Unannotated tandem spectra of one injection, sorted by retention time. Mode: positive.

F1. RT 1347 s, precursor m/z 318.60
m/z RelativeIntensity
95.083 64
105.069 79
107.083 89
109.099 64
119.084 97
121.099 75
133.098 75
135.076 67
143.082 74
145.096 74
145.099 90
157.099 72
159.113 100
169.095 67
169.099 71
171.113 65
183.112 66
197.128 74
199.108 75
313.175 98
315.183 65
315.188 75

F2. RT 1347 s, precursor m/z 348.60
m/z RelativeIntensity
105.066 79
107.083 76
109.099 60
119.082 100
121.099 61
133.099 73
135.078 69
145.096 75
145.099 96
147.078 66
157.099 84
159.113 87
171.111 68
173.093 59
229.121 58
291.202 91
291.207 78
326.956 62
326.961 78
326.966 93
333.212 59
341.201 62

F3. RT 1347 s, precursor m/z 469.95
m/z RelativeIntensity
435.217 62
437.164 69
437.231 74
437.260 59
439.244 74
441.230 100
442.236 62
443.243 78
445.196 72
445.229 72
445.267 70
451.241 69
453.224 66
453.263 78
455.207 70
457.187 68
457.226 60
459.230 67
461.233 63
465.230 69
465.258 81
467.240 60

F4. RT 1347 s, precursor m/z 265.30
m/z RelativeIntensity
55.053 53
81.067 50
91.052 51
105.068 91
107.082 58
119.081 71
119.084 88
129.068 55
131.082 66
133.099 67
143.084 100
145.094 55
145.097 77
145.101 86
157.095 58
157.101 91
159.115 53
169.097 57
171.115 67
173.091 52
183.112 53
183.115 50

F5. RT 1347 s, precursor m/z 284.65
m/z RelativeIntensity
95.083 60
105.066 72
105.069 100
107.082 70
107.085 64
119.082 85
119.085 81
121.098 57
129.067 53
131.084 78
133.098 70
143.082 69
143.085 56
145.097 98
145.101 72
157.101 84
159.117 83
165.047 83
171.115 53
183.114 53
187.107 57
283.133 80

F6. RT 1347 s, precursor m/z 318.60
m/z RelativeIntensity
95.084 67
105.066 72
107.082 87
107.085 83
119.084 100
121.099 66
131.082 67
133.101 77
143.084 69
143.087 74
145.097 72
147.115 75
157.097 80
157.101 63
159.113 72
161.096 68
169.099 71
171.113 65
197.132 63
313.173 83
313.178 86
315.186 75

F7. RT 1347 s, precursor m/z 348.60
m/z RelativeIntensity
95.084 65
107.083 100
109.064 53
109.099 62
119.084 84
121.099 72
131.084 81
133.098 62
135.078 56
145.099 81
151.073 54
157.099 66
159.115 58
161.094 61
169.099 68
171.117 54
183.114 57
187.107 57
291.202 73
326.961 76
326.966 74
329.168 60

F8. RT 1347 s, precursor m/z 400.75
m/z RelativeIntensity
105.068 44
107.079 44
107.083 62
109.098 51
119.082 100
121.099 59
133.098 61
135.076 42
135.079 68
145.099 47
147.079 41
147.113 43
157.099 53
159.113 55
171.115 53
171.118 41
175.108 41
187.107 58
201.122 41
374.270 49
381.203 47
385.204 41

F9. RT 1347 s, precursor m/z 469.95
m/z RelativeIntensity
107.081 89
133.099 80
435.225 100
437.231 76
439.221 66
441.227 100
443.216 68
443.246 74
443.261 70
445.208 65
445.229 67
445.240 66
445.246 65
451.206 74
451.247 78
453.212 79
453.248 68
455.205 72
457.226 72
459.245 78
461.221 65
461.230 73

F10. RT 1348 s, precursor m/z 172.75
m/z RelativeIntensity
72.043 4
77.037 3
91.054 49
105.069 7
115.052 4
119.049 100
120.049 6
128.062 3
129.068 4

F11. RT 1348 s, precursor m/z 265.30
m/z RelativeIntensity
81.067 50
81.070 51
105.069 85
107.085 54
119.085 92
129.068 71
131.082 60
131.086 72
133.099 60
143.084 99
145.099 87
155.082 62
157.099 100
159.113 69
169.099 83
171.113 68
171.117 58
173.096 55
183.112 56
183.115 60
185.129 52
199.108 49

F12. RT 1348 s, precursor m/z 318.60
m/z RelativeIntensity
81.069 58
105.068 72
107.082 66
109.099 69
119.082 91
121.099 93
131.081 64
131.084 66
133.098 60
133.102 65
143.084 73
145.099 65
157.099 100
159.115 68
171.111 58
171.115 80
173.095 56
187.109 65
313.173 63
313.178 73
315.191 69
315.196 81

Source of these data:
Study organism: Water
Preparation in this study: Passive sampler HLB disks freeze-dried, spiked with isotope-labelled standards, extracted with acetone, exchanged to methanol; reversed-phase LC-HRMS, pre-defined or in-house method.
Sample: method: in-house method, reversed-phase LC-HRMS; material: river water passive sampler extract
